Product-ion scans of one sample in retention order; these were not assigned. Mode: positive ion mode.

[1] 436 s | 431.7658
429.3690	132
429.3177	270
415.3483	169
313.2987	148
312.2937	349
311.3336	180
311.2936	999
301.1403	150
299.6768	186
286.3076	186
269.0771	128
184.0755	165
174.1479	338
171.1357	261

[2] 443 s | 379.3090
379.3076	999
337.2040	135
321.1748	99
306.2609	96
278.2721	93
264.2695	115
211.1491	142
201.1290	93
193.0473	99
189.9937	107
184.0735	200
182.0903	90
125.0101	91
114.0699	104

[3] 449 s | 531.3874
531.3845	999
487.2052	81
418.3606	88
386.2886	80
321.2321	75
306.2194	93
271.1914	259
187.0651	84
184.0712	100
135.1185	82
126.0950	74
114.0912	75
107.0830	72
104.1063	126

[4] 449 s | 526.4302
524.5819	217
523.5922	154
482.4254	156
478.3315	294
337.1999	165
322.8874	146
319.1938	197
284.3404	156
265.2824	161
184.0726	999
177.1081	167
133.0853	652
104.1093	304
89.0621	154

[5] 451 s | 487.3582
487.3581	999
485.3794	85
484.4492	68
448.1906	58
404.2505	60
363.1108	62
351.2429	66
258.2773	107
232.0929	63
184.0691	63
175.0881	75
173.0712	63
133.0845	57
133.0295	68

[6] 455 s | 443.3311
443.3322	999
365.3220	109
355.2111	154
347.1894	133
344.2214	109
314.9527	127
311.3013	118
265.2787	120
265.0781	114
257.1026	120
231.1184	144
158.8709	126
147.1199	109
136.0707	178

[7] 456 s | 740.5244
603.5341	405
601.5030	236
599.5056	238
549.5967	166
503.3336	150
462.8184	150
461.2716	143
252.2679	160
206.0786	146
204.0847	234
196.1726	169
185.1503	150
185.0763	215
184.0713	999

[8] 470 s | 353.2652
304.1841	126
285.1789	120
265.2686	116
264.2666	779
251.1844	124
239.0091	124
231.1851	126
184.0718	999
176.1496	114
173.1077	126
167.0159	158
133.0982	156
125.0000	542
124.1183	195

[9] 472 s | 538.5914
538.5920	999
477.2765	113
396.3543	136
395.3517	129
337.2035	122
327.1950	115
298.3253	146
286.3045	169
283.1674	124
282.3219	155
239.1012	113
184.0692	130
177.1086	141
133.0866	243

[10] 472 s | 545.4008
545.4031	999
543.4578	123
433.1716	116
403.3752	112
371.7679	120
362.2586	140
312.3476	112
280.1555	152
261.2535	114
249.0671	122
230.0921	150
213.0483	123
184.0744	137
119.0841	196

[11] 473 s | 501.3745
501.3751	999
367.1863	97
313.0612	97
287.2403	100
272.2038	103
264.2644	197
254.2820	137
254.2451	105
233.0324	101
184.0702	98
176.1205	112
135.0754	119
129.0890	123
123.1148	95

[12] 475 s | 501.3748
501.3729	999
475.3127	106
363.2772	118
359.2570	100
324.2603	109
301.1510	104
273.1985	101
257.0518	114
255.2931	113
254.2817	139
184.0680	100
134.0931	101
129.0857	100
124.0120	104

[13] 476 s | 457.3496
457.3494	999
439.3412	83
438.3341	118
394.3465	82
393.3372	78
383.3464	103
378.3126	73
315.2104	73
189.0338	112
180.9547	84
171.1398	82
163.0194	76
131.0717	67
130.0700	79

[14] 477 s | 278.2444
262.1314	150
240.0058	124
214.0155	98
204.9927	126
151.0641	98
150.0592	118
149.0221	999
136.0684	100
135.1124	100
122.0562	98
121.0353	115
109.0999	98
101.9518	106
95.0867	109

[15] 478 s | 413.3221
413.3212	999
381.2801	135
367.1902	177
362.2737	154
323.1873	132
313.1978	237
298.2752	139
184.0710	180
180.9547	134
172.0813	120
162.9459	154
153.0632	140
142.9450	120
136.9292	152

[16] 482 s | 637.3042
637.3071	188
583.2408	100
582.2465	299
581.2397	999
526.1924	153
525.1816	303
479.3214	121
393.0848	177
387.7784	91
337.0208	124
265.2693	95
225.1646	87
184.0711	345
131.1674	91

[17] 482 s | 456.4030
456.3996	999
405.2860	482
398.3365	390
356.1476	411
340.2316	432
264.2673	411
201.1544	397
183.0089	439
164.1560	404
157.0871	496
151.0447	460
124.9978	390
119.0487	446
98.9872	496

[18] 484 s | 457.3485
457.3460	999
341.2979	96
319.1828	100
314.2018	119
298.3047	180
286.2978	107
261.2086	101
237.0829	130
223.2149	108
171.1373	96
161.1275	98
156.0722	100
137.1278	100
118.0919	126

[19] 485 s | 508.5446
508.5447	999
425.2151	99
381.3462	137
279.1483	97
240.1260	101
211.0885	91
197.0786	120
195.1244	97
184.0781	91
155.0062	177
133.0867	105
130.1562	94
111.1149	94
95.0867	94

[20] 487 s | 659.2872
659.2852	999
583.2544	112
528.3044	115
415.1719	217
337.2019	164
324.1874	183
323.1808	679
268.1309	108
267.1191	354
265.2693	104
264.2674	114
184.0712	105
168.0734	107
119.0877	117

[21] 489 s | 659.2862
659.2871	999
640.3261	99
520.5115	129
490.2504	99
472.2437	161
471.2401	76
433.1843	105
379.2517	76
337.2021	157
323.1796	427
319.1992	113
267.1602	87
267.1231	241
264.2674	77

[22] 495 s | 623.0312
623.0323	716
558.4965	365
558.0004	317
540.0023	492
450.8326	336
447.3361	336
439.4091	624
265.0166	312
264.2664	302
239.1227	331
184.1265	317
184.0724	999
183.2079	297
133.0878	287

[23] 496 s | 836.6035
836.6055	92
579.5368	68
577.5097	92
366.1433	72
263.0398	66
240.2430	71
205.0867	63
204.0836	157
201.0726	65
199.1519	85
185.0746	145
184.0723	999
138.0535	127
104.1088	63

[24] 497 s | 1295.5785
759.5591	53
758.5659	57
661.2930	132
660.2891	210
659.2862	999
656.3381	78
655.4399	65
655.3329	93
654.4683	55
654.3226	82
639.4074	53
638.3059	134
637.3010	286
419.3083	50

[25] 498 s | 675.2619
638.3101	196
637.3030	999
582.2456	116
581.2431	927
535.4694	95
525.1759	201
393.0881	100
362.2468	81
311.2550	290
233.2268	80
186.0697	69
184.0715	508
126.0547	167
107.0829	97

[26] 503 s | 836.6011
836.5999	85
834.6047	61
834.4797	56
782.5585	70
579.5364	90
478.3184	98
423.2333	58
341.3076	123
283.0243	66
204.0909	68
185.0785	136
184.0720	999
140.0695	56
125.0005	92

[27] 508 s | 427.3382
427.3380	999
425.2767	161
371.0861	134
349.2486	139
326.3110	132
296.2005	139
244.2623	143
241.1066	136
235.1769	136
211.1001	152
187.0623	150
121.0688	170
97.1016	143
95.0906	213

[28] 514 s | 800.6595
782.6520	119
739.4673	138
621.5998	217
620.5915	263
604.5977	160
602.5869	484
441.3029	158
356.3454	123
264.2649	507
253.2679	112
252.2669	193
204.0873	175
186.0739	138
184.0731	999

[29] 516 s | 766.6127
627.5274	100
624.5048	85
623.5031	203
408.3037	81
266.1697	296
251.1779	80
250.1763	428
222.1787	123
221.1728	590
220.1661	79
206.1483	106
186.0749	135
185.0741	162
184.0722	999

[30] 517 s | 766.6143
627.5366	58
624.5121	65
623.5044	177
406.3103	67
362.3004	75
250.1769	230
248.1614	59
221.1747	301
220.1664	82
186.0761	256
185.0745	170
184.0724	999
184.0053	57
133.1074	72

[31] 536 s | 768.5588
766.5681	55
708.4968	50
707.5001	58
630.5528	50
629.5462	77
628.5380	178
627.5358	236
361.2639	48
341.3059	50
185.0757	61
184.0725	999
164.0051	84
146.9785	60
116.0808	45

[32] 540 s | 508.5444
508.5441	999
506.3853	40
492.5503	20
459.3484	22
447.3673	32
446.3262	18
301.1408	20
298.3145	21
264.1277	19
256.2690	32
254.2457	37
187.1874	19
184.0647	18
125.0969	21

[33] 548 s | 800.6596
738.4551	87
621.6130	89
620.5948	183
603.5964	117
602.5826	257
590.5794	176
522.5857	104
264.2670	146
252.2658	99
211.2040	78
195.0051	93
185.0761	248
184.0718	999
162.9523	97

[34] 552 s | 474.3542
474.3519	832
417.3224	185
417.2937	201
365.1981	183
362.2242	424
361.1909	386
333.2821	167
305.1320	174
172.0645	192
171.0652	221
153.0523	999
135.0455	160
125.0635	302
109.1041	253

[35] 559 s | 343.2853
306.1045	140
286.3094	187
283.2620	128
281.0248	168
264.2709	479
263.2271	131
260.2073	126
257.2655	205
186.0848	243
185.0747	133
184.0719	999
153.1310	163
152.1167	180
124.9969	138

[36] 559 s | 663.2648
661.6417	94
661.2672	132
660.2686	128
622.3125	182
621.3060	378
566.2535	103
538.5906	105
525.4764	127
524.4705	481
524.0638	100
523.4722	999
350.2896	88
166.1000	131
163.0881	87

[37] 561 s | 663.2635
661.6323	73
661.4861	75
621.3080	78
525.4702	76
524.4758	427
523.4707	999
519.4418	114
486.3451	69
406.2635	67
293.1670	87
184.1025	62
184.0721	129
164.1205	71
124.0896	62

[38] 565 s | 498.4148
496.5411	250
363.3745	73
315.1046	68
274.2576	75
273.2574	148
272.2571	391
256.2475	70
255.2469	127
254.2462	999
250.2262	67
244.2610	186
213.1064	69
125.1502	70
107.0829	71

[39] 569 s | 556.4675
508.5552	459
476.4755	479
352.3467	493
331.2954	746
330.2964	999
323.1520	650
280.2639	513
263.1918	431
228.2087	575
189.1127	404
184.0756	472
163.1441	438
135.1196	445
120.0791	417

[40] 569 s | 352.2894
314.1923	49
309.2255	36
295.1514	31
266.2731	61
265.2716	139
264.2661	831
263.1273	33
256.2584	61
237.1047	35
205.1952	34
185.0752	164
184.0727	999
183.1721	33
125.0000	87

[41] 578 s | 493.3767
493.3774	148
491.2960	86
452.3340	189
451.3310	741
435.3483	106
434.3240	565
433.3202	999
407.3313	107
406.3304	256
405.3241	689
405.0422	68
385.1291	75
242.2092	70
195.0579	72

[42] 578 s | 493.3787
493.3760	122
452.3360	148
451.3308	731
435.3265	173
434.3204	340
433.3209	999
415.3171	64
406.3257	343
405.3954	64
405.3252	711
260.1014	64
133.1028	73
118.0876	63
95.0885	74

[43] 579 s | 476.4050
476.4048	999
473.3514	174
473.2952	159
403.3834	153
376.1543	156
311.2735	151
306.2784	171
306.2192	180
295.2706	194
279.0620	153
261.2504	197
177.1589	182
172.1178	171
105.0704	226

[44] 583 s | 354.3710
354.3727	445
285.3014	77
284.2934	517
266.2816	60
265.2716	151
264.2663	423
256.2622	49
202.1200	52
185.0748	150
184.0730	999
127.1105	54
124.9984	188
102.0925	48
95.0752	51

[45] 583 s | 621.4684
621.4673	999
619.6061	145
619.4171	587
618.6393	159
561.4480	580
561.4032	137
559.3972	273
540.0098	164
501.4309	134
499.4187	199
282.2780	137
264.2642	247
252.2619	137
110.1011	137

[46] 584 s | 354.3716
354.3748	457
285.2935	108
284.2917	332
265.2658	164
264.2678	587
196.2120	68
185.0750	146
184.0717	999
172.0842	76
158.1555	69
125.0003	293
123.1040	69
123.0401	69
102.0935	130

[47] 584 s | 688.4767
688.4752	999
628.4547	174
550.4880	320
549.4882	834
325.2737	176
325.1602	242
309.1476	239
308.1457	163
290.1321	233
286.3127	307
269.0988	181
251.0902	435
241.1939	211
184.0757	318

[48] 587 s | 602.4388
602.4390	999
600.4199	129
545.3840	133
493.2722	151
488.2911	103
322.7696	114
306.1463	102
299.1508	102
281.1390	97
264.1234	108
225.0738	811
208.0743	106
207.0643	175
108.0933	100

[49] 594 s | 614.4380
614.4360	999
612.6406	129
612.4485	61
611.4822	67
503.3192	86
502.3086	175
400.4101	78
390.1913	106
313.2722	82
289.2180	70
286.3044	61
255.2280	146
233.1447	77
125.1279	69

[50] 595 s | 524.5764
524.5765	841
522.5961	999
522.3792	48
506.5641	70
504.5157	46
300.2871	81
283.2769	69
282.3121	68
282.2755	271
275.1640	39
272.2947	61
268.2956	67
254.2772	43
207.1762	39

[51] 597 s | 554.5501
554.5511	999
498.2834	276
497.2798	576
493.5505	184
492.5472	335
441.2083	168
372.3496	103
313.2985	93
312.2953	320
311.2929	671
283.2583	232
271.2808	160
270.2769	858
268.2978	88

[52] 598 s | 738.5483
738.5485	657
735.5544	106
698.4669	62
697.4750	78
695.4586	121
601.5153	113
597.4893	83
577.5234	66
575.5028	112
186.0775	60
185.0753	97
184.0721	999
164.0069	582
120.9642	128

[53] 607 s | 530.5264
530.5286	999
528.5629	137
527.6089	143
487.4104	135
473.3949	264
473.3579	220
391.3882	193
347.3481	139
267.1180	147
205.1238	139
166.0959	131
165.1611	139
112.1251	135
109.1029	143

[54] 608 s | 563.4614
563.4617	999
561.5703	216
561.4123	596
504.4482	316
504.4105	148
503.4402	450
501.3908	507
443.3907	176
441.4044	240
296.2932	318
235.1798	144
227.1764	161
205.1892	153
181.1365	144

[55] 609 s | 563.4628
563.4609	999
561.4476	235
561.4153	650
546.5964	133
504.4481	362
504.4095	146
503.4397	555
503.4035	448
502.3932	194
501.4141	460
501.4027	140
500.3815	131
296.3036	158
282.2758	129

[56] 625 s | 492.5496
492.5477	999
490.4842	290
478.5513	117
431.3885	123
427.2425	127
365.3147	127
313.3322	121
282.3091	197
268.2906	136
249.1016	113
242.2831	144
205.1124	117
170.0896	121
124.0828	115

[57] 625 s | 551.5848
549.4034	169
510.5614	142
494.5508	131
493.5523	123
492.5485	448
313.1817	101
312.2997	117
311.2932	999
288.2865	97
282.3158	163
271.2799	106
270.2774	508
268.3033	121
254.2803	125

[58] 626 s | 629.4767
629.4733	999
627.5471	103
627.4354	171
610.4415	103
600.5312	100
585.4475	123
300.2826	108
261.2137	110
204.0748	137
188.1025	105
165.1638	116
148.0862	136
124.0852	102
118.0878	182

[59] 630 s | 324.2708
324.2710	999
282.3164	30
250.0632	35
235.0950	30
227.0901	41
220.0695	35
212.1415	49
193.0919	33
175.0910	36
145.0612	31
123.1107	29
112.0411	36
111.1172	32
99.0159	72

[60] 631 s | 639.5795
639.5805	999
636.5120	110
596.5329	121
515.2056	110
510.5597	257
339.3089	116
264.2657	178
226.0847	110
225.0731	273
217.1948	129
179.0701	119
167.9836	124
161.1143	114
134.1095	155

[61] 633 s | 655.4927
655.4896	999
653.5437	133
653.3671	138
443.2683	106
264.2682	154
264.1207	604
243.0857	118
226.0805	270
225.0756	643
221.1591	127
207.0632	241
175.0884	110
125.1334	208
124.0863	122

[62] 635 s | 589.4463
589.4478	999
587.5955	215
587.5422	161
587.4791	690
586.4831	494
531.6133	130
531.4445	247
530.4458	161
530.4167	174
529.4286	250
469.4527	177
469.4119	130
130.0953	119
110.0698	158

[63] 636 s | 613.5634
613.5643	999
611.4963	143
549.4021	102
502.5034	131
483.5268	130
482.5279	203
480.5151	165
361.3253	117
325.3234	112
308.2902	243
303.2733	112
280.2524	104
165.1127	105
127.1509	135

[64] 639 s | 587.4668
587.4678	999
585.6285	102
585.5171	98
584.6061	112
584.5035	135
531.4753	116
530.5654	67
530.4355	198
529.4235	235
469.4381	83
469.3997	81
325.3216	91
166.1132	77
109.1002	68

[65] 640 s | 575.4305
575.4290	999
573.6240	52
527.4249	60
517.4247	97
515.4677	66
515.4162	157
464.3263	58
464.2969	89
463.3039	326
313.3048	57
282.2778	79
264.2643	110
252.2658	48
109.1019	54

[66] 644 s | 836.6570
836.6535	999
834.5366	123
766.5695	172
482.5819	137
482.5201	125
450.3260	116
437.4101	127
364.2664	121
321.2387	116
268.2561	130
245.1047	153
244.2620	134
184.0727	116
146.9825	146

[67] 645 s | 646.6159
644.6010	233
585.5214	124
576.4989	98
282.2731	206
280.2585	207
265.2714	342
264.2661	999
263.2557	108
262.2528	504
252.2648	215
213.1439	94
166.1014	163
124.0872	97
105.0397	97

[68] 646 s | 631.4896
631.4883	999
575.1884	108
573.5067	136
571.5612	131
564.2184	94
562.8499	126
545.5816	103
541.4939	96
375.2509	94
320.3412	98
319.2202	243
311.1888	113
241.2143	94
230.1371	106

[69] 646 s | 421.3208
421.3192	999
419.2793	143
403.3091	263
358.3188	130
345.8015	138
333.2200	134
298.1121	132
286.3041	158
224.0916	182
186.1875	127
183.0920	158
175.1140	138
168.0731	154
149.0180	202

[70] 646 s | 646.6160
646.6241	287
643.4800	155
643.3818	109
585.4879	193
578.4998	112
576.4951	238
489.3522	112
283.2848	213
282.2737	463
280.2673	190
265.2683	254
264.2675	999
262.2474	167
252.2654	175

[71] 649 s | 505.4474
503.4817	519
503.4014	891
503.3467	782
463.3879	782
437.2403	472
324.3680	651
324.3190	565
303.1554	472
289.2420	488
268.3005	612
256.2596	999
110.0176	472
108.0871	542
95.0868	488

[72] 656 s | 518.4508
518.4555	999
516.4893	88
515.5232	90
502.4736	88
502.3622	90
479.4167	101
471.3938	98
461.4294	90
458.4014	101
453.1400	94
333.0569	96
177.1614	102
177.0609	135
138.0651	154

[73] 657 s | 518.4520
518.4514	999
516.5301	61
515.5358	70
493.3889	65
475.3426	69
458.4067	71
389.2984	71
291.1888	74
262.1761	60
251.1670	72
169.0831	62
133.0843	67
125.1345	74
112.1208	71

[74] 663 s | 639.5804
639.5806	999
637.5054	66
637.4700	134
636.3795	77
622.6188	61
601.4819	60
510.5594	134
456.2737	86
283.2617	289
264.2667	134
255.2314	102
227.2309	59
162.9969	69
151.1133	68

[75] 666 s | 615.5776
615.5768	999
613.5709	672
558.4542	177
557.4548	283
353.3524	249
336.3186	221
335.3404	373
325.3228	339
308.2899	542
307.3109	237
274.8805	161
263.1208	155
166.0933	185
111.1178	185

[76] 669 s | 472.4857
472.4880	999
470.3053	143
453.1617	138
424.4121	138
410.2236	153
405.2581	131
337.2060	131
256.2843	141
247.1384	162
192.0351	143
135.0034	192
127.1507	175
125.0844	160
124.0873	138

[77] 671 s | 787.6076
787.6067	258
785.6573	130
784.5955	128
667.4918	128
655.6245	130
494.5662	297
422.2656	124
297.0961	565
284.2771	124
279.0884	276
273.2155	121
185.0777	163
184.0721	999
176.1473	126

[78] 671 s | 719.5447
719.5462	999
717.5609	457
717.5233	531
716.5891	343
659.5168	302
577.5245	376
576.4944	248
494.5608	338
475.4913	204
265.2471	229
184.0731	506
130.1157	207
125.0104	199
124.0879	289

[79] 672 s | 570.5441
570.5474	211
513.4916	85
414.2396	79
328.2857	79
314.1739	85
312.2939	343
311.2924	999
300.2848	111
283.2703	173
282.2798	96
270.2710	106
264.2676	136
254.2865	115
97.0624	89

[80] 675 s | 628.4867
626.5685	65
571.4707	90
569.4645	74
563.4724	41
562.5049	111
561.6216	49
561.5043	383
560.5002	999
511.4521	49
510.5804	53
494.5594	74
264.2662	44
250.2605	42
176.1125	41

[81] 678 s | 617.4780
617.4730	737
615.5771	224
562.4928	94
561.5023	230
560.5024	999
559.4996	182
558.4894	127
558.4526	114
557.4539	276
555.4788	85
435.4713	92
325.3174	105
308.2932	117
299.3119	84

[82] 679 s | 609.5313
609.5308	999
607.5157	81
607.4673	138
606.4801	84
409.2252	73
403.4229	78
373.0874	71
299.0729	96
295.3113	74
282.3005	72
265.2982	77
221.0797	74
121.1027	75
114.0953	72

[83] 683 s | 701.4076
701.4093	924
685.4316	87
663.4453	72
645.6069	67
633.5536	64
592.3843	84
425.1006	79
391.2390	76
313.2760	70
291.2469	66
232.9022	71
209.0918	77
184.0710	999
152.1462	71

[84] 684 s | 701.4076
701.4050	811
686.4291	68
663.4490	66
633.4977	71
607.3647	75
589.3249	70
485.5080	76
350.2669	68
269.2863	67
185.0722	66
184.0713	999
184.0132	106
163.9268	66
125.1323	77

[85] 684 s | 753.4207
687.4449	459
686.4390	527
685.4330	999
664.4662	89
663.4516	197
608.3815	152
607.3900	344
573.5024	93
552.3423	163
551.3280	237
187.1002	100
184.0709	105
149.1304	90
133.0866	87

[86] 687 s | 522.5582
522.5605	999
520.5882	174
519.9839	137
498.4572	110
284.2056	121
270.2808	143
264.2676	411
256.2583	108
194.1312	145
184.8877	112
175.9567	141
170.1878	127
111.1189	163
95.9413	118

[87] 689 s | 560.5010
560.5001	999
558.5624	248
558.5090	54
520.4890	57
477.4698	43
379.1991	42
365.1974	55
355.1884	41
324.3037	42
306.2806	84
305.3076	44
282.2836	80
281.2917	62
280.8251	44

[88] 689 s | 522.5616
522.5621	999
520.5862	325
506.5666	122
459.4341	115
454.4453	89
418.2268	85
409.2623	90
296.3274	101
284.3016	81
283.3158	83
282.3145	97
264.2675	444
230.9920	86
107.9715	81

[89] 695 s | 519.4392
519.4365	999
517.6211	678
517.4117	845
517.2231	904
327.2165	702
301.1888	714
293.2380	702
274.9130	761
268.2562	702
266.9067	845
257.2621	666
256.2608	714
230.0348	868
141.0735	726

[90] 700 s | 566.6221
566.6234	999
564.5388	179
564.4699	138
563.5311	189
563.4530	161
548.6331	138
506.5671	238
311.2972	279
310.3296	153
283.3223	142
282.3135	313
268.3021	161
130.1563	199
99.1178	171

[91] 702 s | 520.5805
520.5790	999
518.4532	155
506.5547	140
459.4104	102
282.2722	107
277.1422	107
266.2834	122
264.2836	115
255.2557	191
254.2440	246
201.1345	112
181.0268	102
149.0260	107
133.0866	107

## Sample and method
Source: Homo sapiens
Instrument: maXis
Study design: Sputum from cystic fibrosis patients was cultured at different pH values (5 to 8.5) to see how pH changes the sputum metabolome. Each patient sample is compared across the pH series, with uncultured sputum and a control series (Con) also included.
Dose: pH 8.5
Clinical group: cystic fibrosis
Treatment: culture in medium at set pH
Material: cystic fibrosis sputum
Study: WinCF pH Experiment Dec 2015
